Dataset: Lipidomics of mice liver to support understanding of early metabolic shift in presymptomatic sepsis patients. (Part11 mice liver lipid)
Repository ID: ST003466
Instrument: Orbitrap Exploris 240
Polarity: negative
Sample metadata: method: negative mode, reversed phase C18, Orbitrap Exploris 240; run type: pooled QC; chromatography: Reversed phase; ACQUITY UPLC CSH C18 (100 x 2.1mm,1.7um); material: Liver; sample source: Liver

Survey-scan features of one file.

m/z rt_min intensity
597.304 6.63 3.0e5
600.225 6.63 2.6e5
421.226 6.63 2.4e5
887.671 6.63 2.2e5
320.886 6.63 1.8e5
514.276 6.63 1.7e5
225.897 6.63 1.7e5
931.678 6.63 1.5e5
519.327 6.63 1.4e5
869.184 6.64 1.9e5
322.887 6.64 1.7e5
955.122 6.65 3.2e5
219.845 6.66 1.7e5
1096.220 6.67 3.0e5
1095.219 6.67 2.4e5
221.025 6.68 1.3e6
815.554 6.68 3.8e5
877.524 6.68 1.8e5
931.134 6.69 3.4e5
1052.191 6.69 1.7e5
953.122 6.70 3.9e5
908.518 6.70 3.8e5
743.139 6.70 3.7e5
314.078 6.70 3.7e5
934.129 6.70 2.5e5
1116.493 6.70 2.5e5
1066.481 6.70 1.7e5
962.080 6.70 1.7e5
1068.478 6.70 1.5e5
986.534 6.71 7.0e5
712.492 6.71 4.2e5
1110.475 6.71 2.6e5
1055.534 6.71 1.7e5
789.143 6.71 1.6e5
1044.173 6.71 1.6e5
982.226 6.71 1.5e5
1050.511 6.71 1.5e5
904.526 6.71 1.5e5
976.131 6.72 4.1e5
240.059 6.72 2.8e5
